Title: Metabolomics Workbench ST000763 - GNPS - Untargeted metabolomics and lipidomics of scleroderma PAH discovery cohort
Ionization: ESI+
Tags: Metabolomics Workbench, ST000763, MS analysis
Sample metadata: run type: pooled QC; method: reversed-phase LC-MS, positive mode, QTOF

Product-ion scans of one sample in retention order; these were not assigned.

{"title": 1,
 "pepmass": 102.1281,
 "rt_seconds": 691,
 "mz": [53.0072,57.0736,58.0685,60.0478,60.0845,72.0823,74.0989,102.1294],
 "intensity": [0.012,0.011,0.253,0.292,0.367,0.044,0.158,1.000]}

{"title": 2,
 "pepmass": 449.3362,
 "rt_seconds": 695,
 "mz": [59.0629,88.1143,102.1276,344.9992,366.1663,366.2066,367.1942,389.0085,389.2490,449.3411],
 "intensity": [0.490,0.022,0.022,0.013,0.031,0.021,0.013,0.012,0.011,1.000]}

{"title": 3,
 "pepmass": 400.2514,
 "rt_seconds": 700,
 "mz": [88.1132,102.1280,128.9507,220.9160,271.1500,339.9518,339.9913,341.1883,383.2697,400.2473],
 "intensity": [1.000,0.029,0.021,0.024,0.052,0.021,0.020,0.023,0.035,0.505]}

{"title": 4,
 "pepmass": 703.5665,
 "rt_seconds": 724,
 "mz": [184.0727,247.1303,317.2083,335.2189,563.4434,614.4655,615.4727,685.5512,686.5618,703.5627],
 "intensity": [0.066,0.023,0.021,0.042,0.027,0.032,0.151,0.129,0.021,1.000]}

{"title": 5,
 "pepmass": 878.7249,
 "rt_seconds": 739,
 "mz": [184.0729,577.5189,578.5203,579.5286,581.5419,603.5383,604.5349,605.5446,878.7261],
 "intensity": [0.010,0.095,0.113,0.184,0.010,0.022,0.073,0.171,1.000]}

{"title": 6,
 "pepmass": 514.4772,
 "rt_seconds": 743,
 "mz": [88.1133,102.1285,116.1416,301.1415,402.0851,413.2667,497.3171,497.3864,514.4811],
 "intensity": [1.000,0.040,0.059,0.043,0.030,0.725,0.044,0.022,0.978]}

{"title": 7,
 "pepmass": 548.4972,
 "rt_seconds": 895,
 "mz": [102.1290,107.0501,149.0598,163.1102,167.0709,419.3522,475.4139,489.2562,531.4780,548.5019],
 "intensity": [0.045,0.185,0.427,0.058,0.231,0.958,1.000,0.063,0.115,0.894]}

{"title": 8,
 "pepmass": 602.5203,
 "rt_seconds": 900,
 "mz": [88.1135,212.1163,525.2224,602.5174],
 "intensity": [0.526,0.024,0.020,1.000]}

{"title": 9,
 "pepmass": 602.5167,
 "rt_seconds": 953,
 "mz": [88.1134,417.2620,525.2137,537.2511,602.5150],
 "intensity": [0.487,0.015,0.032,0.027,1.000]}

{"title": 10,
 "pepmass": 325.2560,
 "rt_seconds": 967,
 "mz": [84.0817,88.1134,196.1462,223.1086,224.1368,238.1552,242.1872,264.9881,266.1917,283.1758],
 "intensity": [0.071,1.000,0.067,0.106,0.067,0.175,0.129,0.157,0.063,0.065]}

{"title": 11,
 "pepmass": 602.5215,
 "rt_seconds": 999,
 "mz": [88.1133,416.2625,417.2667,480.8681,525.2153,537.2530,602.5154],
 "intensity": [0.436,0.017,0.011,0.021,0.022,0.012,1.000]}

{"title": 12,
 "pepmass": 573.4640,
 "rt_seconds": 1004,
 "mz": [59.0637,88.1163,415.2743,513.1845,513.2085,513.2443,522.2955,556.4130,573.4631],
 "intensity": [0.201,0.018,0.010,0.055,0.027,0.066,0.017,0.023,1.000]}

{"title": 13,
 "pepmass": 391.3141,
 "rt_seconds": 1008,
 "mz": [71.0876,113.1333,149.0238,167.0343,261.1494,279.1597],
 "intensity": [0.029,0.022,1.000,0.121,0.021,0.070]}

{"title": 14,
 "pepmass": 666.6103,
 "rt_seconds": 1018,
 "mz": [369.3519,631.5374,666.6185],
 "intensity": [1.000,0.068,0.472]}

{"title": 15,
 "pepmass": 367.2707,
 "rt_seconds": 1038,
 "mz": [88.1132,89.1165,238.1510,263.0162,279.0936,280.0976,280.1694,280.2014,322.9734,367.2677],
 "intensity": [0.620,0.168,0.084,0.327,0.234,1.000,0.126,0.222,0.081,0.687]}

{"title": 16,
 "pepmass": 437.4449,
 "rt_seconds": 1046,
 "mz": [88.1135,149.0229,150.0276,336.1998,350.3438,354.2146,377.1997,377.2470,392.2877,437.4456],
 "intensity": [1.000,0.386,0.158,0.107,0.122,0.113,0.204,0.217,0.500,0.647]}

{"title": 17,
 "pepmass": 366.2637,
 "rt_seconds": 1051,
 "mz": [88.1134,201.0460,223.1075,263.0175,279.0932,282.1823,331.2533,366.2615],
 "intensity": [0.604,0.104,0.027,0.020,1.000,0.020,0.035,0.203]}

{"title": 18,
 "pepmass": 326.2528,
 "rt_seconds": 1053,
 "mz": [88.1133,89.1155,127.0881,225.0908,225.1625,265.9573,265.9906,266.9795,284.1974,309.2349],
 "intensity": [1.000,0.096,0.084,0.107,0.097,0.131,0.078,0.068,0.068,0.079]}

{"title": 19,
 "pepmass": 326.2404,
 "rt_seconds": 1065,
 "mz": [84.0817,88.1135,89.1156,107.9671,181.0126,225.1248,265.9554,265.9831,267.1358,309.2256],
 "intensity": [0.062,1.000,0.070,0.108,0.071,0.057,0.277,0.121,0.055,0.112]}

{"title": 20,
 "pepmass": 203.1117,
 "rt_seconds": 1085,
 "mz": [82.9986,83.9988,101.0097,101.9485,128.9535,143.0186,143.0542,161.0972,173.1094,203.1125],
 "intensity": [1.000,0.069,0.804,0.127,0.074,0.272,0.741,0.129,0.083,0.361]}

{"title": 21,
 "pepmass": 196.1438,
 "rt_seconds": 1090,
 "mz": [69.9617,73.0303,112.0515,113.9522,137.0641,137.1071,151.0918,154.1008,154.9762,196.1424],
 "intensity": [0.164,0.123,0.361,0.835,0.134,0.134,0.201,0.362,0.632,1.000]}

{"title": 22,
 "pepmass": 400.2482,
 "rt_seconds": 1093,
 "mz": [74.0977,88.1139,220.9211,257.9650,271.1526,337.9883,338.9670,339.9725,383.2808,400.2467],
 "intensity": [0.081,1.000,0.064,0.115,0.123,0.098,0.107,0.200,0.323,0.678]}

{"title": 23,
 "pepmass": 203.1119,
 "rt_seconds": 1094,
 "mz": [82.9998,101.0102,101.9525,102.9762,111.0086,125.0442,128.9545,143.0170,143.0557,161.9746],
 "intensity": [1.000,0.843,0.065,0.039,0.068,0.058,0.049,0.207,0.801,0.099]}

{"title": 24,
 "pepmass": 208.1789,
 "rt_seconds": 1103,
 "mz": [105.0717,106.9679,107.0516,124.0566,124.0877,149.0611,166.0633,166.1000,166.1330,208.1793],
 "intensity": [0.118,0.085,0.234,0.073,0.454,0.421,0.119,0.102,0.457,1.000]}

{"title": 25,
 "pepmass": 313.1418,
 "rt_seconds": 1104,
 "mz": [65.0406,91.0555,149.0235,205.0845,239.0722,252.9903,254.1467,271.1312,296.1609,313.1453],
 "intensity": [0.038,0.769,1.000,0.311,0.073,0.028,0.039,0.029,0.048,0.578]}

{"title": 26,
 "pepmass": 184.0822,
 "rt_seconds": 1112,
 "mz": [59.0634,82.9992,84.0825,101.0092,101.1073,101.9500,111.0034,124.0240,143.0547],
 "intensity": [0.070,1.000,0.202,0.461,0.620,0.057,0.024,0.580,0.447]}
